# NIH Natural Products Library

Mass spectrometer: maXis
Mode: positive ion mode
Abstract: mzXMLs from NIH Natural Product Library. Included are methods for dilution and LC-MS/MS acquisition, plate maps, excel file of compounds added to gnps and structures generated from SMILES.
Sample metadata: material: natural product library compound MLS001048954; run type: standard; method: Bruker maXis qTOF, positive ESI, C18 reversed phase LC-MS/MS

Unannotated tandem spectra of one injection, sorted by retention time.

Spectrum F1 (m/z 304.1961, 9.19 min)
strong (>30%): 212.236 174.034 290.130
medium (5-30%): 120.096 302.283 196.866 272.135 180.944 275.145 217.104 103.915

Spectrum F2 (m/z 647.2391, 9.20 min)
strong (>30%): 292.112 291.111 226.951 158.966 235.052 347.165 123.012 159.016 147.117 243.960 176.982 159.124 171.010 107.078

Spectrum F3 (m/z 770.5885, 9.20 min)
strong (>30%): 362.918 226.951 711.109 701.077 188.838 306.881 313.897 129.987 194.991 242.979 449.292
medium (5-30%): 348.996 158.959 366.088

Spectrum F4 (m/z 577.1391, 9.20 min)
strong (>30%): 242.949 409.138 240.958 222.944 196.866 135.001 203.776 512.292
medium (5-30%): 304.157 308.893 169.939 406.213 411.139 509.279

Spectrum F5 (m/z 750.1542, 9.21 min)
strong (>30%): 709.377 711.377 710.381
medium (5-30%): 693.346 712.379 695.343 694.347 696.341
weak (<5%): 653.311 631.427 713.377 487.176 331.140 317.058

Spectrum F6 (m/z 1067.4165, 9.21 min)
strong (>30%): 553.367 554.374
medium (5-30%): 555.357 537.391 158.965 556.366 538.396
weak (<5%): 329.243 307.844 488.885 362.942 502.756 550.411 226.942

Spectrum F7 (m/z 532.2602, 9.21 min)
strong (>30%): 143.016 115.022
medium (5-30%): 142.819 161.027 179.030 133.034 144.020 227.213 271.962 529.375 192.783 530.411 319.223 530.355

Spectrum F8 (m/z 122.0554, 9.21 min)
strong (>30%): 106.064 107.072 107.057
medium (5-30%): 96.987

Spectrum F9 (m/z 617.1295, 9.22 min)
strong (>30%): 240.960 168.936 245.012
medium (5-30%): 194.922 145.959 329.103 180.947 216.985 333.104 146.938 218.996 242.953 579.326 234.998

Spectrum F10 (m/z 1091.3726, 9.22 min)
strong (>30%): 577.331 579.324 578.335 409.145
medium (5-30%): 411.144 240.957 580.329 242.960 410.141 578.980 308.894 249.953 139.859 272.849

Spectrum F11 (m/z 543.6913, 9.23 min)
strong (>30%): 162.932 329.104 180.945 134.941 333.113
medium (5-30%): 204.979 160.938 332.110 190.966 371.155 174.000 234.961 245.015 182.942

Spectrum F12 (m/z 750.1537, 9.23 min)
strong (>30%): 709.382 710.380 711.382 693.347
medium (5-30%): 712.388 695.345 694.349 713.390 696.344 331.148 537.404
weak (<5%): 387.202 315.056 654.311

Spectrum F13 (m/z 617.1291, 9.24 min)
strong (>30%): 240.960 329.111 180.950 182.936 580.318 162.934 577.326 411.170 579.329 331.107 332.122 421.155
medium (5-30%): 245.016 168.942

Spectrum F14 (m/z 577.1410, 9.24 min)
strong (>30%): 240.962 409.148 411.148 168.938 186.081 196.931 158.969 186.955 438.747 575.372
medium (5-30%): 316.234 207.011 242.965 127.151

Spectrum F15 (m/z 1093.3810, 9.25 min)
strong (>30%): 577.332 409.151 578.332 411.145 579.337 240.959
medium (5-30%): 580.333 242.955 410.150 168.945 234.905 383.091 226.946 143.017

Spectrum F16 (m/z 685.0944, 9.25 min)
strong (>30%): 537.394 173.077 683.480 271.012 621.420 403.156 538.385 226.109 342.868 538.802 648.881 129.990 270.927 660.364

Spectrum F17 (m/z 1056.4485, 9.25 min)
strong (>30%): 537.395 538.397 539.396
medium (5-30%): 540.397
weak (<5%): 541.393 538.257

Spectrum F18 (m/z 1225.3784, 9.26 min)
strong (>30%): 577.334 579.334 578.338 580.339 709.385
medium (5-30%): 240.961 409.150 710.385 711.377 411.151 712.388 242.957 581.339 410.148

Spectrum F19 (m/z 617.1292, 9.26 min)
strong (>30%): 409.153 242.960 180.943 577.346 168.935 240.960 250.970 327.100 411.130 200.991 193.957 579.341 220.977 136.926

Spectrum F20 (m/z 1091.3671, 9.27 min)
strong (>30%): 579.337 577.337 409.147 580.338 578.332
medium (5-30%): 581.328 242.959 579.391 421.814 411.142 240.985 158.961 226.951 320.856

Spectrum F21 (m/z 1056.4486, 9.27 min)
strong (>30%): 537.396 538.399 539.397
medium (5-30%): 540.398
weak (<5%): 369.195 541.397 537.304 542.396

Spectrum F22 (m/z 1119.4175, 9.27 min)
strong (>30%): 537.395 538.397
medium (5-30%): 539.396 468.794 307.295 398.836 422.840 361.841 617.320 331.129 268.254 306.904 358.879 588.755

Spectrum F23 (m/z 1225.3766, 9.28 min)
strong (>30%): 577.330 578.333 579.328 709.374
medium (5-30%): 580.337 409.143 240.960 711.375 710.375 410.151 170.936 712.361 412.156 713.359

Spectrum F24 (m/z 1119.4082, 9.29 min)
strong (>30%): 537.394 538.396 540.386 330.990 232.950 128.165 594.896 226.950 401.913 539.385
medium (5-30%): 242.930 713.714 474.099 475.109

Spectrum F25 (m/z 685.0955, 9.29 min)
strong (>30%): 537.398 172.097 173.075 310.294 351.089 539.369 277.935 538.403 216.832 648.377 683.265 184.896 611.058 245.059

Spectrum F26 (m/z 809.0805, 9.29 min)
strong (>30%): 537.390 158.964 538.401 736.511 216.926 226.943 335.867 710.378 738.511 285.280 434.201 498.793 512.825 226.872

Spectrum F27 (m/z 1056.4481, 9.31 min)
strong (>30%): 537.392 538.395 539.392
medium (5-30%): 540.390
weak (<5%): 541.397 538.283 539.034 538.187 541.019 397.733 536.796 538.017 454.072 499.178

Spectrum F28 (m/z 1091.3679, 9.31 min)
strong (>30%): 577.332 409.150 578.336 240.959 579.330 220.930
medium (5-30%): 233.901 631.149 538.397 158.966 203.055 945.007 266.024 411.129

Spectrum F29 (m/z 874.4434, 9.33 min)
strong (>30%): 537.391 249.931 421.173
medium (5-30%): 285.057 310.886 535.736 500.175 108.950 226.946 313.940 365.201 538.389 615.749 512.756

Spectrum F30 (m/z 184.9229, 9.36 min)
strong (>30%): 116.970 98.962 126.965 114.953 145.952 101.939 117.004 136.037 102.936 112.931 137.966
medium (5-30%): 128.964 100.956 101.952

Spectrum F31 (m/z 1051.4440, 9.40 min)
strong (>30%): 537.392
medium (5-30%): 538.396 539.386
weak (<5%): 560.286 537.555 616.775 300.836 538.552 334.684 413.689 333.124 444.108 532.730 541.430

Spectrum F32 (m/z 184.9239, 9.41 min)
strong (>30%): 116.973 98.963 126.969 118.967 115.964 116.952 114.955
medium (5-30%): 131.941 99.938 162.078 128.963 100.958 148.971 101.923

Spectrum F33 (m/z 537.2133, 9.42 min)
strong (>30%): 446.451 437.339 458.214 355.823 390.996 409.003 198.939 398.934 514.757 290.894 153.011 203.896 363.147 377.888

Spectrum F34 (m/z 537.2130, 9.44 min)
strong (>30%): 289.901 322.379 460.782 250.215 422.880 412.977 532.242 439.326 453.921 231.912 344.831 362.253 374.823 261.178

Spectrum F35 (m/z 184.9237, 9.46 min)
strong (>30%): 101.950 116.969 130.951 99.961 143.007 100.933 170.083 119.968 97.968 126.964
medium (5-30%): 127.886 132.940 168.069 118.944

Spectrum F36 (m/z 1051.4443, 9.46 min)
strong (>30%): 537.394
medium (5-30%): 538.394 833.499 508.558 230.895 538.265 539.396 808.024 369.218 426.859 565.617 405.765 378.279 541.382

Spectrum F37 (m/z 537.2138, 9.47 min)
strong (>30%): 434.476 414.066 378.187 515.722 204.038 471.772 143.997 522.185 525.807 267.931 329.115 112.927 201.019 214.916

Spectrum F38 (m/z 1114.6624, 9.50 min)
strong (>30%): 194.037 196.033 197.035
medium (5-30%): 174.011 204.036 397.259 662.677 943.959 165.991 210.017 937.464 784.404 195.039 192.021

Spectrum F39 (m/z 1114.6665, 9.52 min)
strong (>30%): 194.034 196.031
medium (5-30%): 192.018 936.508 195.036 151.976 552.591 197.037 629.323 152.986 204.038 858.676 589.396 146.959

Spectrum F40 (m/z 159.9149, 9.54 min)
strong (>30%): 144.083 135.852 148.973 129.045 131.065 126.931 112.956

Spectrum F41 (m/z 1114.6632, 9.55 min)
strong (>30%): 194.033 196.033
medium (5-30%): 298.128 195.034 176.026 104.105 165.041 121.133 188.940 191.994 195.935 202.013 178.033 204.024

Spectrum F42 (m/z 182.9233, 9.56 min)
strong (>30%): 101.951 141.955 148.978 100.935 140.958 113.959 118.937 98.961 97.970 95.972 110.943 130.972 152.959
medium (5-30%): 131.971

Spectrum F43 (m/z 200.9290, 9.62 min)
strong (>30%): 128.952 115.979 135.949 131.978 114.953 96.932 158.934 115.958 130.983 114.990 117.933 145.962 141.972 117.958

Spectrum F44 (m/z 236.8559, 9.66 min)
strong (>30%): 183.915 168.929 113.982 178.990 118.014 165.921 193.946 122.964 185.088 201.869
medium (5-30%): 98.939 138.959 125.858

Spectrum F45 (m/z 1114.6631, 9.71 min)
strong (>30%): 194.033 195.034 196.030 842.817 697.611 158.964 191.151
medium (5-30%): 221.986 673.593 761.557 861.297 176.028 181.111 202.019

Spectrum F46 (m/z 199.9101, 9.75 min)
strong (>30%): 121.953 156.977 96.942 117.936 129.974 101.951 107.951 115.977 95.976 137.957 182.918 98.999 112.956 131.996

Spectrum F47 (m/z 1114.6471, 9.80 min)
strong (>30%): 194.035 196.031
medium (5-30%): 176.031 128.034 195.031 194.060 795.088 105.971 903.100 839.602 204.010 892.640 999.890 651.575

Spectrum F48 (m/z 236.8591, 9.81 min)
strong (>30%): 183.907 130.906 208.911 131.001 177.914 149.969 150.921 188.926 178.918 212.978 173.991 229.856 149.900 117.910

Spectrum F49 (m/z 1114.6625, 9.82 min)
strong (>30%): 194.037 196.035 136.179
medium (5-30%): 192.013 195.053 197.035 907.003 101.007 191.019 353.159 448.345 211.998 178.025 150.073

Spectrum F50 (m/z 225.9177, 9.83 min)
strong (>30%): 184.970 120.958 96.936 194.870 125.034 104.959 98.939 154.987 126.965 185.969 142.950 100.961 152.922
medium (5-30%): 166.959

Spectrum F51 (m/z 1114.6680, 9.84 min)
strong (>30%): 194.034 196.033
medium (5-30%): 192.019 121.843 932.577 204.012 868.501 197.040 198.123 739.567 149.959 195.039 853.597 158.971

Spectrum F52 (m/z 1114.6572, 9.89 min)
strong (>30%): 196.024 194.036 201.985 145.993 202.013 885.038 904.667
medium (5-30%): 193.865 835.972 671.668 1008.011 794.784 420.461 636.297

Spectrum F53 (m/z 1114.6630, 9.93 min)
strong (>30%): 194.034 196.023 399.423 933.902 794.609 192.023 696.617 202.007 204.032 747.044 944.655 728.792 928.545 195.043

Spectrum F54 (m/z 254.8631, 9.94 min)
strong (>30%): 203.944 165.907 223.200 169.942 234.954 183.009 167.918 138.966 168.927 220.095 194.034 114.976 133.926
medium (5-30%): 216.938

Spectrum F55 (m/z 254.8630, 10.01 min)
strong (>30%): 201.920 183.910 217.897
medium (5-30%): 193.910 170.919 194.989 165.913 168.922 167.918
